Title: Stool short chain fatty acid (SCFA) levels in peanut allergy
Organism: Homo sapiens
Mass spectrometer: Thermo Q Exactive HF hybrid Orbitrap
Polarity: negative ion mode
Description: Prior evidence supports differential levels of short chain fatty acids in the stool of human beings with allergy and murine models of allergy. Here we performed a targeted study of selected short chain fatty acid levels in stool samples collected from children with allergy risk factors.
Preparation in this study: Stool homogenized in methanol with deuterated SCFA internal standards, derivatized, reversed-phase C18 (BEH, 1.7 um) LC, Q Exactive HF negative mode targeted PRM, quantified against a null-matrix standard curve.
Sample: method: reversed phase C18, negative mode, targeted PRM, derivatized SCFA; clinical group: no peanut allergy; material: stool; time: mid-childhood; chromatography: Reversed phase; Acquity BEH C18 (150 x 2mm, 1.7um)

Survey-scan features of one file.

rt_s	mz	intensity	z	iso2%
494	221.0679	1.9e5	-	-
494	208.0723	1.8e5	-	-
494	199.0733	1.7e5	-	-
494	258.0997	1.7e5	-	-
494	192.0772	1.7e5	-	-
494	213.0778	1.6e5	-	-
494	168.0406	1.6e5	-	-
494	267.1001	1.6e5	-	-
494	237.0891	1.5e5	-	-
494	162.0300	1.4e5	-	-
494	224.1007	1.4e5	-	-
494	282.1109	1.4e5	-	-
494	176.0822	1.3e5	-	-
494	229.0727	1.2e5	-	-
494	194.0677	1.1e5	-	-
494	253.0943	1.1e5	-	-
494	233.0679	1.1e5	-	-
494	274.0948	1.0e5	-	-
494	260.1153	8.7e4	-	-
494	238.0945	8.3e4	-	-
494	211.0620	8.3e4	-	-
494	287.1263	8.3e4	-	-
494	339.1324	8.2e4	-	-
494	251.0785	7.7e4	-	-
494	310.1060	7.7e4	-	-
494	224.0789	7.5e4	-	-
494	188.0822	7.5e4	-	-
494	299.1262	7.5e4	-	-
494	235.0946	6.9e4	-	-
494	275.1263	6.8e4	-	-
494	238.0841	6.7e4	-	-
494	208.0624	6.1e4	-	-
494	351.1326	6.0e4	-	-
494	336.1217	5.9e4	-	-
494	219.0997	5.7e4	-	-
494	309.1107	5.5e4	-	-
494	197.0463	5.5e4	-	-
494	353.1483	5.3e4	-	-
494	175.0617	1.1e6	-	-
494	159.0667	7.2e5	1	-
494	241.0841	2.6e5	-	-
494	199.0620	2.6e5	-	-
494	165.0409	1.9e5	-	-
494	240.0889	1.8e5	-	-
494	164.0569	1.7e5	-	-
494	231.0885	1.6e5	-	-
494	217.0840	1.4e5	-	-
494	247.0948	1.4e5	-	-
494	257.0791	1.4e5	-	-
494	189.0411	1.4e5	-	-
494	208.0835	1.2e5	-	-
494	201.0890	1.2e5	-	-
494	227.0681	1.2e5	-	-
494	186.0667	1.2e5	-	-
494	270.1110	1.1e5	-	-
494	239.0785	1.1e5	-	-
494	182.0465	1.0e5	-	-
494	264.1103	1.0e5	-	-
494	296.1264	9.8e4	-	-
494	297.1105	9.3e4	-	-
494	206.0566	9.3e4	-	-
494	324.1216	8.6e4	-	-
494	239.0684	8.5e4	-	-
494	248.1152	8.2e4	-	-
494	279.1000	8.0e4	-	-
494	288.1216	7.8e4	-	-
494	264.1004	7.8e4	-	-
494	226.0834	7.7e4	-	-
494	192.0409	7.6e4	-	-
494	244.0950	7.5e4	-	-
494	203.0681	7.5e4	-	-
494	222.0786	7.5e4	-	-
494	216.0522	7.4e4	-	-
494	243.0886	7.2e4	-	-
494	174.0301	7.2e4	-	-
494	222.0631	7.1e4	-	-
494	225.0784	7.1e4	-	-
494	325.1169	6.6e4	-	-
494	171.0304	6.6e4	-	-
494	241.0941	6.3e4	-	-
494	327.1325	6.2e4	-	-
494	225.0633	6.1e4	-	-
494	337.1170	5.8e4	-	-
494	297.1216	5.8e4	-	-
494	178.0808	5.6e4	-	-
494	198.0515	5.6e4	-	-
494	232.1200	5.5e4	-	-
494	266.1049	5.3e4	-	-
495	225.1681	2.4e5	-	-
497	207.8364	1.1e5	-	-
497	229.1320	1.1e5	-	-
498	249.0894	5.7e4	-	-
499	254.0603	6.6e4	-	-
499	221.8005	8.7e4	-	-
500	261.0839	3.3e6	1	32
500	225.0464	4.6e5	1	-
500	288.1031	2.4e5	-	-
500	451.2221	1.9e5	1	-
500	370.0297	1.3e5	-	-
500	248.9604	1.2e5	-	-
